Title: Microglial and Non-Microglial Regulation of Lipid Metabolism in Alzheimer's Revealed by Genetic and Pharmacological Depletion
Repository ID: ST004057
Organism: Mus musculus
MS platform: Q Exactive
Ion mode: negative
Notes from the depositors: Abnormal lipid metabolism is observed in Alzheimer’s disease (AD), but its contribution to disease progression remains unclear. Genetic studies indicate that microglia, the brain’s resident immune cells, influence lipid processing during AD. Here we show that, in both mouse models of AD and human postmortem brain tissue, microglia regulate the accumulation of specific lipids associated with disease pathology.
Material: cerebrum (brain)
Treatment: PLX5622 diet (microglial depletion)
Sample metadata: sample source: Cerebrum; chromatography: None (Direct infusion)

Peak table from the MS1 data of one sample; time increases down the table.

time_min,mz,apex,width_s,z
1.90,908.922,1.4e4,16,-
1.90,586.322,1.3e4,7,-
1.90,765.431,1.2e4,12,-
1.90,586.349,1.1e4,25,-
1.90,696.336,1.1e4,7,-
1.90,736.439,9.2e3,4,-
1.90,799.538,8.7e3,3,-
1.91,580.279,8.2e3,4,-
1.92,710.468,1.4e4,12,-
1.92,701.529,1.3e4,3,-
1.92,717.525,1.3e4,14,-
1.92,723.454,1.2e4,7,-
1.92,722.970,1.2e4,15,-
1.92,880.510,1.1e4,6,-
1.92,954.839,1.1e4,6,-
1.92,845.608,8.7e3,5,-
1.93,880.607,1.5e4,7,-
1.93,938.808,1.3e4,10,-
1.93,861.942,1.2e4,10,-
1.93,563.118,1.2e4,22,-
1.93,836.576,1.1e4,3,-
1.93,993.925,1.0e4,9,-
1.94,685.515,1.5e4,27,-
1.94,604.253,1.4e4,7,-
1.94,853.844,1.4e4,15,-
1.94,712.986,1.3e4,8,-
1.94,860.524,1.3e4,5,-
1.94,560.959,1.3e4,9,-
1.94,981.842,1.0e4,8,-
1.94,624.299,1.0e4,7,-
1.94,812.578,9.9e3,5,-
1.94,675.485,8.6e3,4,-
1.96,822.577,1.2e4,5,-
1.97,593.449,1.5e4,7,-
1.97,740.940,1.1e4,3,-
1.97,630.958,8.3e3,3,-
1.98,574.955,1.5e4,16,-
1.98,758.969,8.8e3,3,-
1.99,745.556,1.4e4,20,-
1.99,613.385,1.1e4,12,-
1.99,803.561,1.1e4,5,-
1.99,784.512,9.4e3,6,-
2.00,765.431,1.5e4,8,-
2.00,564.342,1.5e4,7,-
2.00,892.531,1.4e4,6,-
2.00,666.441,1.4e4,16,-
2.00,940.827,1.4e4,8,-
2.00,826.514,1.3e4,14,-
2.00,943.802,1.3e4,15,-
2.00,889.558,1.3e4,6,-
2.00,856.506,1.1e4,6,-
2.00,770.527,1.1e4,5,-
2.00,657.484,1.0e4,4,-
2.00,797.439,1.0e4,5,-
2.00,985.852,9.9e3,5,-
2.00,846.526,9.6e3,7,-
2.00,657.532,8.8e3,4,-
2.01,746.970,1.4e4,13,-
2.01,693.443,1.2e4,6,-
2.01,734.469,1.1e4,10,-
2.02,587.502,1.1e4,4,-
2.04,711.475,1.4e4,24,-
2.04,714.497,1.4e4,8,-
2.04,822.541,1.3e4,8,-
2.04,696.335,1.0e4,3,-
2.05,712.484,1.5e4,8,-
2.05,661.545,1.3e4,10,-
2.05,785.551,1.3e4,26,-
2.05,981.842,1.2e4,3,-
2.05,675.399,1.2e4,9,-
2.05,631.345,1.2e4,5,-
2.05,795.515,1.2e4,15,-
2.05,555.221,1.0e4,11,-
2.05,845.608,9.0e3,6,-
2.05,719.399,8.9e3,5,-
2.06,623.571,1.1e4,5,-
2.07,722.338,1.3e4,6,-
2.07,793.435,1.2e4,14,-
2.07,681.355,1.1e4,7,-
2.08,723.454,9.5e3,6,-
2.08,677.250,1.3e4,9,-
2.08,754.440,1.3e4,4,-
2.08,710.468,1.2e4,7,-
2.08,769.390,1.2e4,10,-
2.08,798.644,1.0e4,4,-
2.08,795.571,8.4e3,5,-
2.09,809.572,1.5e4,34,-
2.09,714.497,1.4e4,6,-
2.09,746.486,1.1e4,30,-
2.09,809.935,1.1e4,3,-
2.09,571.289,1.1e4,8,-
2.09,914.531,1.0e4,4,-
2.09,586.322,1.0e4,11,-
2.09,683.499,1.0e4,6,-
2.10,713.591,9.6e3,5,-
2.11,732.479,1.4e4,13,-
2.11,913.578,1.0e4,5,-
2.11,938.808,1.0e4,7,-
2.11,646.360,9.3e3,6,-
2.11,787.566,9.3e3,7,-
2.12,647.464,1.5e4,16,-
2.12,672.459,1.4e4,19,-
2.12,985.851,1.4e4,10,-
2.12,956.921,1.4e4,6,-
2.12,860.542,1.3e4,21,-
2.12,560.959,1.2e4,8,-
2.12,857.571,1.1e4,5,-
2.12,796.511,1.1e4,4,-
2.12,568.276,1.1e4,9,-
2.12,644.292,1.1e4,10,-
2.12,797.439,9.5e3,4,-
2.13,745.556,1.3e4,4,-
2.13,893.619,1.1e4,7,-
2.13,789.526,1.1e4,4,-
2.13,936.838,9.9e3,7,-
2.16,587.216,1.4e4,13,-
2.16,902.854,1.2e4,9,-
2.16,949.842,1.1e4,8,-
2.16,675.485,1.1e4,4,-
2.16,618.329,1.1e4,4,-
2.16,862.233,1.1e4,6,-
2.16,907.531,1.1e4,6,-
2.16,940.827,1.1e4,3,-
2.17,784.511,1.5e4,5,-
2.18,613.385,1.1e4,6,-
2.18,627.451,9.9e3,3,-
2.19,822.540,1.4e4,4,-
2.19,630.958,9.6e3,6,-
2.19,678.905,8.7e3,4,-
2.20,796.985,1.1e4,6,-
2.20,900.858,9.1e3,4,-
2.21,890.929,1.4e4,13,-
2.21,640.946,1.1e4,13,-
2.21,918.945,8.9e3,5,-
2.21,600.255,1.5e4,36,-
2.21,570.339,1.2e4,6,-
2.21,845.607,1.1e4,4,-
2.22,711.475,1.5e4,6,-
2.22,563.118,1.3e4,6,-
2.22,723.454,1.0e4,6,-
2.22,754.440,9.6e3,6,-
2.23,861.942,1.5e4,18,-
2.23,758.932,1.4e4,6,-
2.23,587.216,1.4e4,6,-
2.23,744.951,1.3e4,13,-
2.23,740.940,1.1e4,13,-
2.23,604.253,1.1e4,5,-
2.23,657.484,8.9e3,4,-
2.23,722.338,8.8e3,7,-
2.23,908.638,8.8e3,4,-
2.24,798.644,1.4e4,3,-
2.24,696.335,1.2e4,7,-
2.26,802.956,1.4e4,17,-
2.27,722.970,1.0e4,10,-
2.28,781.531,1.2e4,5,-
2.28,793.435,1.1e4,6,-
2.28,643.553,1.4e4,35,-
2.28,937.938,1.4e4,5,-
2.28,913.578,1.4e4,12,-
2.28,623.571,1.3e4,21,-
2.28,633.331,1.1e4,8,-
2.29,654.289,1.4e4,6,-
2.29,834.567,1.4e4,6,-
2.29,724.430,1.4e4,9,-
2.29,836.576,1.2e4,5,-
2.29,892.643,1.1e4,5,-
2.29,802.513,1.1e4,3,-
2.31,586.495,1.4e4,5,-
2.31,977.785,1.4e4,8,-
2.33,822.576,1.4e4,18,-
2.33,981.842,1.2e4,8,-
2.34,812.578,1.5e4,13,-
2.34,758.495,1.4e4,19,-
2.34,785.550,1.3e4,18,-
2.34,830.589,1.3e4,15,-
2.34,871.532,1.3e4,8,-
2.34,874.605,1.3e4,6,-
2.34,795.571,1.1e4,20,-
2.34,796.511,1.0e4,6,-
2.35,894.941,1.5e4,39,-
2.35,961.936,1.4e4,44,-
2.35,732.479,1.3e4,5,-
2.35,746.486,1.2e4,5,-
2.35,897.208,1.0e4,7,-
2.35,568.276,1.4e4,10,-
2.35,553.278,1.4e4,14,-
2.35,717.938,1.4e4,5,-
2.35,712.369,1.3e4,20,-
2.35,746.468,1.3e4,19,-
2.35,920.940,1.2e4,23,-
2.35,565.518,1.2e4,7,-
2.35,631.345,1.2e4,7,-
2.36,682.443,1.2e4,4,-
2.37,758.468,1.3e4,4,-
2.38,570.339,1.3e4,7,-
2.41,796.484,1.4e4,2,-
2.41,985.851,1.2e4,10,-
2.41,819.487,9.9e3,4,-
2.41,752.007,9.6e3,8,-
2.42,624.299,1.3e4,9,-
2.42,654.289,1.3e4,12,-
2.42,812.443,1.2e4,14,-
2.42,684.942,9.2e3,4,-
2.42,674.948,8.2e3,5,-
2.42,834.946,1.3e4,12,-
2.42,902.950,1.2e4,9,-
2.42,846.526,1.2e4,4,-
2.42,902.854,1.0e4,5,-
2.42,627.451,9.3e3,5,-
2.46,596.469,1.1e4,5,-
2.46,732.480,1.1e4,8,-
2.47,897.208,1.4e4,5,-
2.47,661.544,1.4e4,20,-
2.47,920.941,1.4e4,6,-
2.47,771.475,1.3e4,7,-
2.47,717.939,1.1e4,7,-
2.47,862.233,1.1e4,5,-
2.47,956.921,1.1e4,8,-
2.47,702.469,1.1e4,4,-
2.47,675.485,9.9e3,6,-
2.48,856.506,1.3e4,11,-
2.48,740.940,1.2e4,17,-
2.48,817.533,1.1e4,6,-
2.48,937.938,1.1e4,7,-
2.49,667.942,1.5e4,14,-
2.49,971.765,1.3e4,6,-
2.49,793.435,1.3e4,6,-
2.49,863.430,1.3e4,9,-
2.49,762.346,1.3e4,24,-
2.49,646.361,1.0e4,5,-
2.49,696.335,1.5e4,11,-
2.49,758.495,1.3e4,7,-
2.50,730.458,1.3e4,9,-
2.50,633.331,1.1e4,15,-
2.50,819.487,8.3e3,5,-
2.51,851.524,1.5e4,37,-
2.51,729.561,1.4e4,23,-
2.51,565.518,1.3e4,5,-
2.51,742.384,1.3e4,6,-
2.51,830.590,1.2e4,2,-
2.51,913.577,1.1e4,5,-
2.51,694.087,1.1e4,3,-
2.52,653.306,1.3e4,16,-
2.52,640.946,1.3e4,12,-
2.56,937.938,1.4e4,3,-
2.56,640.292,1.2e4,7,-
2.56,820.947,7.8e3,3,-
2.56,954.839,1.5e4,6,-
2.56,802.956,1.1e4,5,-
2.61,721.499,1.4e4,23,-
2.61,861.593,1.2e4,5,-
2.61,711.475,1.1e4,3,-
2.61,618.331,9.6e3,6,-
2.62,874.605,1.2e4,4,-
2.62,717.939,1.1e4,3,-
2.62,657.532,1.1e4,5,-
2.62,938.808,9.6e3,4,-
2.62,819.487,1.3e4,4,-
2.62,654.289,1.2e4,8,-
2.62,852.572,1.1e4,5,-
2.62,802.514,9.4e3,7,-
2.63,758.968,1.3e4,5,-
2.63,701.529,1.3e4,17,-
2.63,746.485,1.1e4,6,-
2.63,721.514,1.1e4,12,-
2.64,841.532,1.4e4,4,-
2.64,631.345,1.3e4,8,-
2.64,702.469,1.2e4,8,-
2.64,758.495,1.2e4,12,-
2.66,900.858,1.4e4,17,-
2.66,871.947,1.4e4,9,-
2.66,700.498,1.3e4,6,-
2.66,678.408,1.2e4,5,-
2.66,771.476,1.2e4,5,-
2.67,816.857,1.5e4,44,-
2.67,719.465,1.3e4,12,-
2.67,820.948,1.1e4,8,-
2.67,633.331,1.0e4,3,-
2.67,699.587,9.2e3,3,-
2.68,857.571,1.1e4,3,-
2.69,745.556,1.5e4,3,-
2.69,785.550,1.5e4,7,-
2.69,559.289,1.5e4,4,-
2.69,651.405,1.4e4,4,-
2.69,634.946,1.4e4,3,-
2.69,834.947,1.4e4,6,-
2.69,728.510,1.3e4,4,-
2.69,683.499,1.2e4,4,-
2.69,647.463,1.2e4,10,-
2.69,871.531,1.1e4,5,-
2.71,890.929,1.3e4,25,-
2.71,796.986,1.3e4,8,-
2.71,902.854,1.3e4,7,-
2.71,736.439,1.1e4,5,-
2.71,670.957,1.0e4,4,-
2.72,717.524,1.3e4,20,-
2.72,695.360,1.2e4,7,-
2.72,611.263,1.1e4,7,-
2.72,555.294,1.1e4,11,-
2.73,937.938,1.5e4,14,-
2.73,798.644,1.2e4,4,-
2.73,795.515,1.1e4,7,-
2.74,975.919,1.4e4,12,-
2.74,553.277,1.2e4,14,-
2.74,602.426,1.2e4,17,-
2.74,647.237,9.1e3,7,-
2.75,667.942,1.3e4,14,-
2.76,647.463,1.4e4,4,-
2.76,949.842,1.4e4,15,-
2.76,649.278,1.3e4,9,-
2.76,604.313,1.3e4,7,-
2.76,876.620,1.1e4,8,-
2.76,822.539,1.1e4,4,-
2.76,907.531,1.4e4,9,-
2.76,740.008,1.4e4,6,-
2.76,657.532,1.3e4,4,-
2.76,724.448,1.3e4,9,-
2.76,902.950,1.3e4,4,-
2.76,834.493,1.3e4,8,-
2.76,746.970,1.2e4,6,-
2.76,781.531,1.2e4,6,-
2.77,944.541,1.5e4,5,-
2.77,973.549,1.4e4,7,-
2.77,675.398,1.3e4,12,-
2.77,640.946,1.3e4,14,-
2.77,852.573,1.2e4,10,-
2.77,857.571,1.2e4,10,-
2.77,844.640,1.2e4,8,-
2.77,580.279,1.0e4,4,-
2.78,993.925,1.4e4,31,-
2.79,911.558,1.5e4,9,-
2.79,625.293,1.3e4,7,-
2.79,892.531,1.3e4,10,-
2.79,894.941,1.2e4,8,-
2.79,754.440,1.1e4,5,-
2.79,659.275,9.1e3,5,-
2.80,917.486,1.4e4,8,-
2.80,850.548,1.4e4,14,-
2.81,654.288,1.4e4,11,-
2.81,803.561,1.1e4,5,-
2.81,936.838,1.0e4,12,-
2.81,740.940,9.8e3,14,-
2.82,743.439,1.3e4,5,-
2.83,807.548,1.4e4,10,-
2.83,744.951,1.2e4,6,-
2.83,651.404,1.1e4,5,-
2.83,685.515,1.0e4,13,-
2.83,570.339,1.4e4,16,-
2.83,758.932,1.3e4,10,-
2.83,902.950,1.1e4,7,-
2.83,641.273,1.1e4,4,-
2.83,634.946,1.1e4,4,-
2.83,755.576,1.0e4,7,-
2.84,639.297,1.3e4,9,-
2.85,808.929,1.1e4,7,-
2.85,631.345,1.0e4,3,-
2.85,751.503,1.0e4,4,-
2.86,881.572,9.3e3,5,-
2.87,704.303,1.3e4,9,-
2.87,617.945,1.3e4,9,-
2.87,702.469,1.2e4,4,-
2.88,693.443,1.5e4,10,-
2.88,985.851,1.4e4,2,-
2.88,920.940,1.2e4,13,-
2.88,889.558,1.2e4,4,-
2.88,730.458,1.2e4,5,-
2.88,834.946,9.8e3,3,-
2.90,886.938,1.0e4,7,-
2.90,587.498,9.0e3,4,-
2.91,854.931,1.1e4,6,-
2.91,828.510,1.1e4,5,-
2.91,818.485,9.3e3,17,-
2.91,718.957,7.3e3,2,-
2.92,604.965,9.2e3,5,-
2.92,603.270,8.9e3,6,-
2.92,636.332,8.5e3,4,-
2.92,793.360,8.3e3,6,-
2.93,925.577,8.9e3,8,-
2.93,776.434,7.6e3,5,-
2.94,919.327,1.3e4,9,-
2.94,597.427,1.0e4,4,-
2.94,621.353,1.0e4,6,-
2.94,566.236,9.5e3,4,-
2.94,634.959,8.4e3,4,-
2.95,751.503,1.2e4,4,-
2.95,993.924,9.1e3,4,-
2.96,570.304,1.5e4,5,-
2.96,766.513,1.4e4,5,-
2.96,807.368,1.4e4,11,-
2.96,944.802,1.3e4,25,-
2.96,697.356,1.2e4,5,-
2.96,693.522,1.1e4,6,-
2.96,670.273,1.0e4,5,-
2.96,714.369,1.0e4,5,-
2.96,598.495,1.0e4,24,-
2.96,631.505,9.9e3,4,-
2.96,799.485,9.6e3,10,-
2.96,820.930,9.3e3,5,-
2.96,874.836,9.2e3,6,-
2.96,660.279,9.1e3,5,-
